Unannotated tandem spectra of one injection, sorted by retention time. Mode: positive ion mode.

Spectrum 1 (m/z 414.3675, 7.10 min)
414.372;64 412.379;100 408.372;22 405.298;20 393.360;22 380.214;24 372.355;19 371.363;40 351.139;25 348.262;22 330.180;19 321.691;24 311.294;22 310.305;44 280.932;23 277.209;25 276.007;22 258.721;20 253.182;22 215.160;28 203.176;19 188.787;22 183.210;23 182.214;19 134.079;20 133.081;25 114.053;23 111.120;22

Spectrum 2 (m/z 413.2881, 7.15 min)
413.290;100 411.342;16 411.298;18 407.283;14 396.250;12 393.328;14 377.329;14 374.180;15 373.796;15 373.231;15 372.366;20 359.172;21 346.882;13 342.184;17 323.198;13 322.240;18 311.293;12 310.313;18 304.203;11 299.359;17 297.016;18 269.229;16 253.188;17 213.112;16 190.868;12 164.104;19 157.136;18 89.939;12

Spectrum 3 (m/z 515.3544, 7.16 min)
515.356;100 513.359;55 512.671;11 512.333;11 496.332;11 475.328;10 473.239;9 462.371;10 455.308;9 441.324;9 435.366;8 430.773;10 414.297;10 399.302;16 391.204;10 371.257;11 359.217;10 311.233;9 289.180;11 287.150;13 283.268;10 275.274;10 230.141;11 197.118;10 188.104;12 173.992;9 166.086;13 109.098;14

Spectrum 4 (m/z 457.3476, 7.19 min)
457.347;100 455.487;9 455.344;11 455.308;9 455.240;14 450.269;10 441.378;11 441.336;9 423.338;11 413.262;23 411.317;9 406.051;8 384.272;9 383.280;10 359.296;13 337.671;11 320.802;7 297.208;11 271.155;7 241.196;10 237.155;12 223.098;8 189.161;8 159.118;9 155.102;11 145.102;11 109.094;9 105.064;10

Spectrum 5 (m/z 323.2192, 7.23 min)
323.217;100 321.255;13 321.230;9 321.152;16 319.222;13 308.260;14 296.272;26 278.954;2 245.147;9 219.221;18 188.120;11 160.134;14 101.044;15 100.954;15

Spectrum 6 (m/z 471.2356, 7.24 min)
471.237;100 469.332;8 468.287;8 455.346;9 453.361;7 447.032;8 426.928;13 419.335;11 404.217;12 394.351;7 392.350;11 392.303;7 391.339;26 389.682;8 363.112;10 349.102;9 343.186;7 338.267;8 323.256;12 311.293;9 263.984;9 259.173;9 239.145;11 219.145;9 203.185;8 195.125;10 175.060;11 142.936;10

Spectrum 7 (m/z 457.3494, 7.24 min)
457.349;100 455.407;8 455.396;12 455.240;7 454.773;7 448.442;9 443.358;9 439.344;7 437.274;7 391.810;10 383.274;7 377.209;8 375.040;6 370.836;6 350.897;5 342.677;7 323.259;6 305.109;7 297.253;6 291.170;5 256.954;6 210.116;9 197.079;7 169.126;7 134.998;10 102.125;8 99.038;7 95.082;8

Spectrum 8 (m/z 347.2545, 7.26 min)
345.094;61 336.118;18 330.295;63 321.155;75 319.247;100 306.198;26 291.190;54 251.165;89 178.098;46

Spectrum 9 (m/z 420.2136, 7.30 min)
420.215;100 417.780;9 417.410;11 417.267;6 415.006;4 412.270;12 403.281;6 401.329;2 401.241;7 395.182;11 373.392;12 368.219;13 336.261;7 328.688;9 327.293;7 307.261;10 293.179;21 285.258;8 281.229;8 265.182;14 232.062;5 212.912;8 204.193;11 183.010;9 182.064;9

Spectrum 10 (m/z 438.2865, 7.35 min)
438.287;100 436.737;5 435.935;4 435.810;5 435.380;4 435.265;5 429.729;5 428.294;5 428.262;4 427.800;4 427.298;5 419.306;6 417.332;4 403.837;4 398.200;4 397.202;4 354.159;7 337.170;5 329.208;5 308.141;5 293.174;8 289.167;4 254.850;5 235.879;4 183.201;4 181.088;4 177.108;6 89.056;5

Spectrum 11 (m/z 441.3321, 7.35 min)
441.333;100 439.782;6 439.299;14 438.784;15 438.436;8 438.381;6 438.294;13 399.235;6 398.185;5 376.927;5 362.332;5 337.901;5 326.153;5 323.270;5 311.293;6 311.188;6 307.760;6 293.183;5 287.234;5 285.984;5 282.131;6 248.743;7 246.185;5 217.193;7 201.995;6 199.090;5 132.084;6 113.056;6

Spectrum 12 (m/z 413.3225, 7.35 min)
413.321;100 411.410;7 411.342;9 373.162;6 373.069;5 372.251;7 372.190;6 369.094;6 367.696;7 361.680;5 355.200;5 350.274;7 345.405;5 339.250;6 325.313;6 313.181;9 311.191;5 293.251;5 293.170;5 286.244;6 275.254;7 263.225;6 244.748;6 205.095;5 193.156;5 177.109;8 142.941;5 133.086;7

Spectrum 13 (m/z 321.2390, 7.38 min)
321.239;100 319.161;7 318.749;4 318.166;2 315.202;7 294.326;8 289.993;4 278.219;7 272.107;4 270.033;8 261.230;3 237.109;7 221.149;7 193.156;5 160.134;13 136.013;6 130.998;6 107.040;5

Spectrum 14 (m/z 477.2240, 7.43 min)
477.225;100 475.384;20 475.321;27 474.408;23 474.320;17 464.818;24 459.867;27 454.926;24 438.306;23 436.234;20 434.237;18 416.186;20 408.895;19 360.213;27 345.235;20 340.217;32 333.079;18 319.211;18 314.171;17 302.151;17 273.184;21 248.209;21 197.221;18 177.117;21 173.130;20 140.001;19 135.111;22 130.959;19

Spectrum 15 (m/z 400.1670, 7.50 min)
400.165;100 398.404;73 398.289;46 398.232;100 384.151;57 383.344;73 382.371;41 365.361;33 353.312;50 347.230;54 333.253;51 315.729;36 311.298;60 303.772;34 296.299;47 296.138;64 295.906;54 287.062;53 268.090;64 241.113;70 235.042;67 225.076;40 219.030;89 202.046;66 185.040;56 177.066;53 166.081;76 125.065;63

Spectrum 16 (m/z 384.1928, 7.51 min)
384.194;100 382.402;4 382.320;6 382.281;4 380.668;4 368.388;4 367.212;5 351.818;3 348.296;4 347.260;5 341.157;4 339.346;5 338.346;4 334.941;4 330.230;5 301.139;4 297.143;4 274.706;5 272.072;7 259.327;5 249.032;4 239.238;4 213.185;5 212.045;6 162.906;4 162.107;5 139.985;4 97.099;4

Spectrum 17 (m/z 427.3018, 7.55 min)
427.306;100 425.347;6 425.286;21 425.256;7 408.429;6 405.185;8 403.232;9 385.198;10 384.188;14 383.243;7 380.020;9 367.334;6 365.224;9 364.293;8 363.306;7 347.153;8 345.194;6 343.193;8 310.724;6 310.272;7 278.041;7 267.208;10 262.970;9 229.797;6 221.135;7 195.172;6 164.826;7 135.003;8

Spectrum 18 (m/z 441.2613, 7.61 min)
441.261;100 439.255;12 439.073;15 438.295;11 425.375;12 424.333;17 406.211;11 397.729;16 384.194;29 382.321;16 381.309;18 379.264;13 371.211;14 333.664;21 327.322;13 281.119;12 280.228;14 255.133;16 242.214;18 241.156;19 240.227;16 214.151;11 195.178;16 192.151;20 177.159;12 177.003;14 161.130;15 109.098;16

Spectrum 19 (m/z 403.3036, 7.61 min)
401.345;12 401.309;12 401.269;14 401.213;9 385.338;20 382.744;15 372.170;14 364.787;13 362.957;13 362.203;14 358.772;10 345.198;15 332.952;10 312.291;18 283.255;11 273.240;9 271.224;12 264.185;15 261.269;14 239.832;14 233.224;12 172.143;14 171.137;100 171.091;11 141.851;9 128.146;13 117.867;20 101.056;12

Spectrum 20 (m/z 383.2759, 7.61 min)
383.275;100 381.293;25 381.202;8 376.691;4 368.379;6 367.337;6 357.947;5 347.683;3 345.294;3 335.283;2 313.213;6 313.019;5 307.097;7 285.147;4 259.198;3 245.206;5 242.843;4 196.252;2 185.016;5 135.003;5 127.078;6 100.066;5

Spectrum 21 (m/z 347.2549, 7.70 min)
347.253;100 345.686;3 345.239;15 345.179;4 345.153;3 345.083;5 343.857;2 332.901;5 316.065;4 307.192;10 305.238;3 273.764;6 262.132;3 257.047;1 234.091;6 225.163;2 192.134;4 160.055;4 132.144;6 126.059;4 79.883;5

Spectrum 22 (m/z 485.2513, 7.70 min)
485.251;100 483.378;45 482.846;7 482.292;6 481.823;6 471.518;6 465.796;5 457.400;8 446.144;5 443.312;7 441.750;6 372.117;7 359.206;6 353.406;6 322.783;5 309.288;6 296.296;5 273.240;6 265.964;6 263.122;7 247.126;5 213.112;5 200.992;5 195.117;6 151.030;7 149.092;5 133.083;6 124.081;7

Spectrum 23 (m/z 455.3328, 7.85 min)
455.332;100 453.806;12 453.365;9 453.306;7 452.302;8 434.449;8 434.225;9 414.269;12 412.145;11 411.216;8 407.938;8 403.229;9 393.778;8 393.242;7 391.358;8 380.762;11 366.815;9 364.312;9 334.282;11 315.330;9 298.231;10 260.989;11 219.118;10 161.130;8 159.083;10 145.097;12 140.076;16 127.065;9

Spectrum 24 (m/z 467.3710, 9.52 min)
467.370;100 465.389;11 465.316;11 465.236;15 465.220;25 461.055;13 455.338;17 451.398;17 447.281;13 401.290;10 401.262;17 389.459;14 386.314;22 383.170;21 360.985;14 345.220;12 304.953;14 280.996;15 272.984;18 268.958;12 265.971;19 265.962;15 262.990;14 260.951;12 257.239;15 256.193;11 226.946;18 150.012;14

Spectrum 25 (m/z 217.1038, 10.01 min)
217.105;100 210.876;13 146.024;8 100.001;11

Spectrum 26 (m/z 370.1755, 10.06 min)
370.180;100 368.426;93 368.365;15 363.090;12 344.208;30 325.330;36 324.327;23 310.848;24 286.935;19 269.138;13 268.262;52 261.257;17 233.222;11 231.917;23 221.055;27 181.965;22 162.822;13 112.894;23 109.928;12 79.899;11

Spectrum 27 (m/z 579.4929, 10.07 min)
579.496;100 577.859;13 577.376;33 576.865;20 576.764;16 576.386;21 576.034;14 575.780;16 562.516;14 561.705;13 554.924;15 549.327;14 547.379;15 543.382;13 521.371;12 510.752;14 510.330;14 510.298;13 493.262;16 362.890;14 303.902;17 294.908;14 293.907;13 270.901;17 206.884;25 190.912;14 112.891;12 77.003;16

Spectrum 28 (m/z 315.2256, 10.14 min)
315.222;100 313.356;8 313.203;9 313.150;6 306.063;10 296.276;8 295.184;8 287.164;6 280.922;7 268.339;6 251.109;9 214.125;2 159.181;3 158.958;5 136.932;10 110.961;8

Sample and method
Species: Homo sapiens
MS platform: maXis
Clinical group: healthy
Method: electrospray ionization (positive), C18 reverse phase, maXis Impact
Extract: ethanol-water (1:1)
Material: skin swab
Title: 3D molecular analysis of skin surface -man -Woman. MS/MS Data
